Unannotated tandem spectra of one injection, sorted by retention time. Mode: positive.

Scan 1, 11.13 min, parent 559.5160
559.5152 ... 100.0
307.1927 ... 12.7
95.0220 ... 3.7
149.0749 ... 1.9
107.0597 ... 1.2
135.0949 ... 1.0
161.1145 ... 1.0
308.1971 ... 1.0
121.0767 ... 0.9
133.0781 ... 0.8
119.0614 ... 0.8
161.0761 ... 0.8
159.0966 ... 0.7
145.0802 ... 0.7

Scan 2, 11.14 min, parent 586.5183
282.2679 ... 100.0
283.2707 ... 86.4
149.0755 ... 30.6
299.2967 ... 26.0
331.2540 ... 25.6
135.0927 ... 22.1
300.2984 ... 18.9
145.0807 ... 18.7
281.2855 ... 18.7
284.2778 ... 18.7
267.1971 ... 18.5
583.4724 ... 15.6
285.2100 ... 15.5
307.1964 ... 15.5

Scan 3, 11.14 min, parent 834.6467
834.6462 ... 100.0
834.8727 ... 0.6

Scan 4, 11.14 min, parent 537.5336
282.2690 ... 100.0
299.2944 ... 19.9
281.2831 ... 19.4
283.2718 ... 19.1

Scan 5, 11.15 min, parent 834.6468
834.6464 ... 100.0

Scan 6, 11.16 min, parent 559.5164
559.5155 ... 100.0
307.1924 ... 4.9
95.0225 ... 1.0
149.0767 ... 0.9
173.1157 ... 0.6
107.0599 ... 0.5

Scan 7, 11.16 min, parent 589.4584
589.4606 ... 100.0
587.4992 ... 73.4
587.5442 ... 44.9
331.2509 ... 39.2
310.3035 ... 12.0
332.2564 ... 10.4
307.1932 ... 9.0
337.2592 ... 8.8
586.4998 ... 6.7
131.0639 ... 5.5
149.0768 ... 4.8
161.1151 ... 3.8
123.0924 ... 3.8
285.2118 ... 3.6

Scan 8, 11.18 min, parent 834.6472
834.6472 ... 100.0

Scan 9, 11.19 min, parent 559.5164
559.5151 ... 100.0
307.1924 ... 5.9
95.0215 ... 2.6
149.0789 ... 1.7
121.0770 ... 1.4
161.0764 ... 1.3
557.4498 ... 1.1
145.0793 ... 0.9
302.2784 ... 0.9
173.1134 ... 0.8
133.0774 ... 0.7
131.0634 ... 0.7
124.0646 ... 0.6
128.0441 ... 0.6

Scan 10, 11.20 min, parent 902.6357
834.6472 ... 100.0
835.6492 ... 69.6
836.6527 ... 16.3
837.6600 ... 4.4

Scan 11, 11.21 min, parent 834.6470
834.6476 ... 100.0
831.6105 ... 0.5

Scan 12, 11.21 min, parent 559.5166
559.5155 ... 100.0
307.1909 ... 5.4
557.4479 ... 2.2
302.2793 ... 1.3
557.4121 ... 1.2
557.5047 ... 1.0
123.0941 ... 0.9
149.0771 ... 0.9
502.3895 ... 0.9
159.0988 ... 0.8
122.0757 ... 0.8
123.0179 ... 0.8
109.0387 ... 0.7
173.1189 ... 0.7

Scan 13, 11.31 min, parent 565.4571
565.4575 ... 100.0
563.4410 ... 86.7
264.2577 ... 41.3
307.1945 ... 14.0
265.2579 ... 11.1
282.2652 ... 7.5
563.3724 ... 6.4
562.5130 ... 5.8
309.2114 ... 5.6
158.9428 ... 5.5
363.1703 ... 4.7
107.0626 ... 4.5
95.0595 ... 4.0
149.0740 ... 4.0

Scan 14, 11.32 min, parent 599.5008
599.4999 ... 100.0
597.5171 ... 2.9
237.0964 ... 2.8
571.5071 ... 2.6
181.0657 ... 1.2
239.0716 ... 1.2
572.5018 ... 1.2
375.2404 ... 1.1
597.3048 ... 1.0
313.3245 ... 1.0
596.4923 ... 0.9
97.0730 ... 0.9
147.0951 ... 0.8
580.5553 ... 0.8

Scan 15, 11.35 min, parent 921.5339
625.2207 ... 100.0
919.6917 ... 41.7
643.2333 ... 39.0
626.2230 ... 38.9
627.2206 ... 33.6
644.2340 ... 16.6
645.2291 ... 14.8
628.2229 ... 11.4
642.2239 ... 10.5
921.5376 ... 9.8
903.5233 ... 8.3
583.2107 ... 7.3
593.1971 ... 6.9
904.5279 ... 6.5

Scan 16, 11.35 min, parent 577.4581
577.4568 ... 100.0
307.1933 ... 18.8
575.4125 ... 4.7
107.0608 ... 2.1
133.0781 ... 2.1
322.2727 ... 2.0
321.2643 ... 2.0
326.2131 ... 1.6
149.0723 ... 1.5
251.1472 ... 1.5
95.0222 ... 1.5
285.2119 ... 1.5
574.5093 ... 1.5
105.0420 ... 1.4

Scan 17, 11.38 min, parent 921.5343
625.2206 ... 100.0
643.2324 ... 45.7
626.2240 ... 41.1
627.2228 ... 38.6
644.2322 ... 19.3
919.6904 ... 14.7
645.2284 ... 14.6
628.2242 ... 13.7
903.5261 ... 9.9
552.2687 ... 8.7
905.5190 ... 8.2
551.2664 ... 8.2
642.2250 ... 7.2
921.5274 ... 6.9

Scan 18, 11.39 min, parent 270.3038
270.3036 ... 100.0
186.2036 ... 35.5
226.2396 ... 12.6
268.2493 ... 4.8
184.1897 ... 4.7
187.2060 ... 4.5
83.0551 ... 3.1
254.2386 ... 2.8
148.0661 ... 2.7
158.1719 ... 2.2
136.0252 ... 1.9
114.1026 ... 1.7
128.1204 ... 1.7

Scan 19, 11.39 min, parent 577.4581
577.4590 ... 100.0
307.1933 ... 11.9
575.4111 ... 5.0
574.5050 ... 3.9
322.2722 ... 3.7
308.2021 ... 3.4
321.2678 ... 3.2
575.3633 ... 3.2
575.4871 ... 2.9
165.1066 ... 2.4
95.0227 ... 2.3
149.0729 ... 1.9
133.0423 ... 1.7
295.1466 ... 1.6

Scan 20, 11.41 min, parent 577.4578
577.4585 ... 100.0
307.1937 ... 14.0
575.4042 ... 3.3
308.1937 ... 2.7
95.0215 ... 2.4
574.5032 ... 2.1
321.2676 ... 2.0
149.0728 ... 2.0
163.0934 ... 1.3
438.1946 ... 1.2
81.0404 ... 1.2
161.1098 ... 1.0
165.1047 ... 1.0
289.2005 ... 1.0

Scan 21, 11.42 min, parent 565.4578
565.4565 ... 100.0
563.4413 ... 12.2
158.9430 ... 2.8
563.3748 ... 2.5
310.2986 ... 2.2
145.0781 ... 1.8
309.2084 ... 1.8
282.2710 ... 1.8
563.3012 ... 1.7
109.0742 ... 1.5
226.9382 ... 1.4
161.1112 ... 1.4
189.1436 ... 1.4
81.0391 ... 1.4

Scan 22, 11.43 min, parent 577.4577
577.4581 ... 100.0
307.1941 ... 14.1
95.0222 ... 3.8
308.1974 ... 3.1
149.0729 ... 2.2
575.4139 ... 1.9
119.0625 ... 1.5
121.0773 ... 1.2
325.2069 ... 1.1
575.4837 ... 1.1
574.3888 ... 1.1
145.0779 ... 1.0
159.0998 ... 1.0
161.0790 ... 1.0

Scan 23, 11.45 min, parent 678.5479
678.5474 ... 100.0
422.3011 ... 33.9
614.5483 ... 29.1
358.3009 ... 14.3
615.5519 ... 13.0
423.3041 ... 8.6
359.3029 ... 3.6
616.5555 ... 2.8
360.3150 ... 2.6
331.2534 ... 2.4
424.3000 ... 2.3
136.0504 ... 2.1
150.0670 ... 1.5
675.5895 ... 1.5

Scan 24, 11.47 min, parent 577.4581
577.4584 ... 100.0
575.4182 ... 7.4
575.3906 ... 7.1
307.1968 ... 6.4
321.2656 ... 4.4
575.4850 ... 4.1
149.0744 ... 4.0
574.5275 ... 3.8
574.4849 ... 3.6
102.9892 ... 3.5
300.3136 ... 3.4
325.2036 ... 3.4
95.0200 ... 3.3
449.2760 ... 3.2

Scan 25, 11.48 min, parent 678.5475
678.5474 ... 100.0
422.3011 ... 37.3
614.5480 ... 29.9
358.3005 ... 14.6
615.5513 ... 12.9
423.3045 ... 9.6
359.3043 ... 4.6
424.3004 ... 2.5
616.5551 ... 2.3
136.0506 ... 2.1
360.3159 ... 2.0
150.0685 ... 1.7

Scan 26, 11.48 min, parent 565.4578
565.4579 ... 100.0
563.4402 ... 5.2
226.9353 ... 2.5
310.3008 ... 2.4
309.2091 ... 2.2
145.0799 ... 1.9
328.3478 ... 1.6
163.1355 ... 1.6
562.3895 ... 1.6
563.5451 ... 1.4
205.0680 ... 1.4
562.5327 ... 1.4
137.1111 ... 1.3
295.1394 ... 1.3

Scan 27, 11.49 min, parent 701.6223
336.3175 ... 100.0
400.3176 ... 72.0
108.0222 ... 28.9
337.3209 ... 20.0
401.3209 ... 15.7
382.3064 ... 6.3

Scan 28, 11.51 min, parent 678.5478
678.5472 ... 100.0
422.3015 ... 38.8
614.5477 ... 31.9
358.3007 ... 16.1
615.5520 ... 14.3
423.3054 ... 10.9
359.3042 ... 3.9
616.5551 ... 3.1
424.3019 ... 2.8
360.3149 ... 2.3
136.0509 ... 1.9

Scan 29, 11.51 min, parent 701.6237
336.3174 ... 100.0
400.3174 ... 68.9
108.0225 ... 26.2
337.3206 ... 22.0
401.3208 ... 16.0
382.3066 ... 7.7

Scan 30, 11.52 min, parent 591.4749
591.4729 ... 100.0
307.1931 ... 68.5
161.1125 ... 41.7
308.1977 ... 17.1
588.5559 ... 13.8
119.0623 ... 12.0
147.0967 ... 6.6
173.1126 ... 5.7
267.1987 ... 5.2
133.0803 ... 4.9
337.2029 ... 4.6
356.3761 ... 4.5
121.0758 ... 4.2
107.0598 ... 4.1

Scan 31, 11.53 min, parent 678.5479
678.5475 ... 100.0
422.3012 ... 38.6
614.5486 ... 32.4
358.3008 ... 15.7
615.5516 ... 13.5
423.3043 ... 10.6
359.3039 ... 4.5
616.5536 ... 2.6
360.3143 ... 2.6
424.3026 ... 2.4
136.0512 ... 2.2

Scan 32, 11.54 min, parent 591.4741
591.4745 ... 100.0
307.1931 ... 74.3
161.1122 ... 33.0
119.0611 ... 14.1
308.1956 ... 13.4
588.5532 ... 12.3
133.0787 ... 9.3
121.0780 ... 6.0
105.0437 ... 5.6
159.0972 ... 5.2
589.4001 ... 5.1
187.1309 ... 4.6
589.5446 ... 4.5
162.1143 ... 4.0

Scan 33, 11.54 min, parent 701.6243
336.3176 ... 100.0
400.3181 ... 66.4
108.0224 ... 27.8
337.3216 ... 20.8
401.3215 ... 19.0
382.3078 ... 6.4

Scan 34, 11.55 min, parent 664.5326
664.5327 ... 100.0
600.5306 ... 33.6
408.2852 ... 28.7
601.5367 ... 14.6
344.2833 ... 13.7
599.4963 ... 12.8
409.2874 ... 8.0
662.5400 ... 4.5
346.2991 ... 3.9
603.4556 ... 3.7
345.2851 ... 2.6
192.1182 ... 2.6
661.5386 ... 2.5
226.9403 ... 2.1

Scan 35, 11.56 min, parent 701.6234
336.3174 ... 100.0
400.3184 ... 55.8
108.0230 ... 32.3
337.3212 ... 26.2
401.3222 ... 19.5
382.3067 ... 5.4
402.3200 ... 4.8

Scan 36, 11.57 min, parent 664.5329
664.5319 ... 100.0
408.2879 ... 32.9
600.5317 ... 28.6
344.2846 ... 16.5
601.5366 ... 16.0
599.5007 ... 12.8
409.2901 ... 6.9
136.0504 ... 5.8
345.2867 ... 4.4
662.5320 ... 3.6
226.9368 ... 3.1
158.9445 ... 3.1
602.5363 ... 3.1
662.4442 ... 2.7

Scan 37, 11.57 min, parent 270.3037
270.3036 ... 100.0
186.2034 ... 22.7
226.2397 ... 15.0
184.1888 ... 7.4
102.1012 ... 3.0
187.2072 ... 2.8
227.2366 ... 2.3
69.0371 ... 2.2
85.0717 ... 2.2
254.2302 ... 2.0
129.1201 ... 2.0
111.0915 ... 1.9
83.0584 ... 1.8
230.1228 ... 1.7

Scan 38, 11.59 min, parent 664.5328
664.5327 ... 100.0
600.5317 ... 34.5
408.2852 ... 32.1
601.5338 ... 14.8
344.2817 ... 11.7
409.2852 ... 10.7
662.5350 ... 9.1
599.4994 ... 8.6
661.5354 ... 6.5
136.0526 ... 4.2
410.2884 ... 4.1
602.5324 ... 3.3
345.2921 ... 2.9
346.2986 ... 2.7

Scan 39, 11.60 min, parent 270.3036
270.3034 ... 100.0
186.2040 ... 34.1
226.2377 ... 12.6
184.1897 ... 5.8
83.0556 ... 4.8
227.2436 ... 3.7
97.0731 ... 2.6
268.2457 ... 2.3
159.0957 ... 2.2
149.0607 ... 2.1
228.2490 ... 2.0
81.0427 ... 1.9
203.0462 ... 1.9

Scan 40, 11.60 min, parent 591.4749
591.4752 ... 100.0
262.2403 ... 24.0
307.1943 ... 20.4
588.5503 ... 14.7
308.1973 ... 6.2
280.2530 ... 5.8
589.5507 ... 5.3
263.2466 ... 4.3
589.4273 ... 3.8
589.5070 ... 3.4
356.3846 ... 3.3
589.3873 ... 2.7
161.1133 ... 2.7
147.0979 ... 2.1

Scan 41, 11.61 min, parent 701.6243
336.3152 ... 100.0
400.3192 ... 88.9
337.3206 ... 40.3
108.0232 ... 29.0
401.3189 ... 23.8
321.1578 ... 20.8
382.3061 ... 20.8
699.5803 ... 15.2
422.2993 ... 14.4
640.5733 ... 13.9
698.5707 ... 13.6
352.3141 ... 12.2
309.2715 ... 8.1
226.9370 ... 7.4

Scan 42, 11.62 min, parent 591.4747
591.4737 ... 100.0
307.1931 ... 16.7
262.2403 ... 16.0
588.5521 ... 9.2
308.1965 ... 6.1
589.5510 ... 5.1
589.4672 ... 3.9
263.2422 ... 3.7
161.1122 ... 2.7
131.0616 ... 2.2
280.2535 ... 2.1
589.4129 ... 2.1
267.1084 ... 1.7
175.0907 ... 1.5

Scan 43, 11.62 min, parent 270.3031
270.3045 ... 100.0
186.2039 ... 39.4
226.2390 ... 15.1
204.0433 ... 3.6
268.2511 ... 3.3
69.0390 ... 2.9
187.2080 ... 2.5
112.0507 ... 1.9
102.1013 ... 1.8
100.0876 ... 1.8

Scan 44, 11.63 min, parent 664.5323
664.5356 ... 100.0
408.2877 ... 36.7
600.5339 ... 34.8
661.5392 ... 22.5
662.5313 ... 22.3
601.5347 ... 18.5
344.2855 ... 12.3
593.4760 ... 9.7
598.5214 ... 8.7
406.2681 ... 8.0
599.5098 ... 7.3
409.2874 ... 5.9
662.4584 ... 5.1
646.5172 ... 5.0

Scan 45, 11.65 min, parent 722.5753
722.5757 ... 100.0
438.2979 ... 30.2
658.5752 ... 24.1
374.2959 ... 12.3
659.5785 ... 10.3
685.4426 ... 7.5
719.5466 ... 5.8
439.2982 ... 5.4
375.3043 ... 4.7
720.5551 ... 4.6
591.4694 ... 3.6
590.5542 ... 2.8
660.5831 ... 2.4
349.1876 ... 2.1

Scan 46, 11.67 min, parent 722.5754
722.5759 ... 100.0
438.2957 ... 23.6
658.5782 ... 19.6
374.2953 ... 12.7
439.3036 ... 6.9
659.5777 ... 6.9
685.4376 ... 6.2
719.5428 ... 5.3
590.5484 ... 3.4
376.3156 ... 2.2
375.2986 ... 2.1
440.2968 ... 2.1
720.5484 ... 2.1
152.0496 ... 1.9

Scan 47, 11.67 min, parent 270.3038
270.3038 ... 100.0
186.2048 ... 38.6
226.2406 ... 18.9
204.0450 ... 5.9
184.1861 ... 4.0
268.2516 ... 2.8
85.0744 ... 2.5
254.2333 ... 2.4
227.2419 ... 2.1
187.2044 ... 2.0

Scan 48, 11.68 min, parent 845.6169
845.6163 ... 100.0
279.0753 ... 9.2
785.5927 ... 9.1
843.6612 ... 8.1
842.6508 ... 7.8
297.0884 ... 6.2
786.5900 ... 4.4
733.4875 ... 3.7
673.4635 ... 2.8
235.0819 ... 2.4
734.4925 ... 2.4
709.5698 ... 2.2
280.0772 ... 2.1
207.0856 ... 1.9

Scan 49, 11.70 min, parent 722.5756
722.5751 ... 100.0
438.2977 ... 24.5
658.5791 ... 23.1
374.2963 ... 13.2
659.5766 ... 8.9
685.4363 ... 7.4
439.3003 ... 7.0
719.5310 ... 2.7
307.2498 ... 2.6
660.5887 ... 2.5
720.5822 ... 2.1
440.3001 ... 2.1
375.3016 ... 1.9
587.5378 ... 1.8

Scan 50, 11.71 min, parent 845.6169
845.6158 ... 100.0
842.6592 ... 15.1
279.0740 ... 9.8
843.6473 ... 8.6
297.0843 ... 8.3
673.4676 ... 5.0
785.5883 ... 5.0
733.4846 ... 3.4
781.6149 ... 2.7
298.0925 ... 2.6
786.5954 ... 2.2
842.5074 ... 2.1
561.3298 ... 2.1
709.5598 ... 2.0

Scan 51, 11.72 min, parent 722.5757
722.5746 ... 100.0
658.5779 ... 21.1
438.2959 ... 19.4
374.2943 ... 14.9
685.4356 ... 14.1
659.5756 ... 11.9
439.2986 ... 5.3
719.5572 ... 4.0
307.2511 ... 3.7
152.0466 ... 3.4
720.5621 ... 3.3
181.0636 ... 2.3
660.5928 ... 2.1
496.4293 ... 2.0

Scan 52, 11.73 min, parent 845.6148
845.6151 ... 100.0
279.0724 ... 15.0
842.6556 ... 11.7
297.0856 ... 9.1
785.6003 ... 9.0
843.6588 ... 6.5
786.5961 ... 3.8
733.4926 ... 3.5
734.5013 ... 2.9
781.6081 ... 2.6
207.0815 ... 2.5
298.0872 ... 2.1
450.2184 ... 1.3
205.0654 ... 1.2

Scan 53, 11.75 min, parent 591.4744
591.4742 ... 100.0
307.1938 ... 10.1
308.1946 ... 2.1
95.0219 ... 1.5
588.5483 ... 1.3
149.0762 ... 1.3
335.2466 ... 0.8
285.2107 ... 0.6
307.2525 ... 0.6
119.0619 ... 0.6
135.0971 ... 0.5
145.0797 ... 0.5
161.0747 ... 0.5
199.1316 ... 0.5

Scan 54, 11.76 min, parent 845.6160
845.6130 ... 100.0
279.0756 ... 16.5
297.0861 ... 12.2
785.6002 ... 5.6
781.6353 ... 3.8
786.6016 ... 3.7
733.4952 ... 3.6
843.6585 ... 3.6
842.6583 ... 3.4
298.0894 ... 2.8
673.4585 ... 2.7
734.4948 ... 2.1
782.6180 ... 2.0
235.0802 ... 1.9

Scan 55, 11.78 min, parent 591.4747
591.4737 ... 100.0
307.1933 ... 10.3
308.1959 ... 2.9
95.0229 ... 2.3
149.0752 ... 1.8
335.2485 ... 1.0
588.5504 ... 0.8
121.0763 ... 0.6
285.2083 ... 0.6
145.0776 ... 0.5

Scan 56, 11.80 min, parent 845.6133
845.6146 ... 100.0
279.0730 ... 26.8
297.0863 ... 16.1
785.5840 ... 7.4
781.6253 ... 5.1
843.6501 ... 4.7
261.0599 ... 4.3
843.5220 ... 3.8
734.4998 ... 3.6
786.5853 ... 3.5
786.6260 ... 3.4
733.4934 ... 3.1
673.4675 ... 3.0
709.5767 ... 2.9

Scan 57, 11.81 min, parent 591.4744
591.4741 ... 100.0
307.1930 ... 10.3
95.0227 ... 2.6
308.1974 ... 2.3
149.0747 ... 1.9
335.2448 ... 1.3
588.5447 ... 0.7
119.0606 ... 0.6
107.0594 ... 0.5
325.2046 ... 0.5

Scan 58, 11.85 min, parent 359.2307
359.2312 ... 100.0
357.1948 ... 19.7
158.9451 ... 4.4
203.0480 ... 4.0
123.0185 ... 3.4
301.1956 ... 3.1
90.9495 ... 3.1
339.1879 ... 3.0

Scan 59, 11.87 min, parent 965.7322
965.7303 ... 100.0
963.7227 ... 2.1
309.2672 ... 2.0

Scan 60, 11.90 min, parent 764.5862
764.5853 ... 100.0
700.5837 ... 21.7
480.3069 ... 20.6
416.3087 ... 11.6
701.5954 ... 10.8
481.3139 ... 5.3
628.5640 ... 4.8
417.3089 ... 4.2
761.5853 ... 4.1
762.5980 ... 4.1
629.5598 ... 3.9
418.3177 ... 3.9
702.5992 ... 3.1
658.5788 ... 3.0

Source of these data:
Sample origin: Lobophytum sp.
Acquired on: maXis
Study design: Extracts of soft corals of the genus Lobophytum collected at Sabang Island were profiled by LC-MS/MS for diterpenes (cembranoids) and analysed by molecular networking.
Material: soft coral extract
Dataset: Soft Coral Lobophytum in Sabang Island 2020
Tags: Soft Coral, Diterpene, Cembranoids
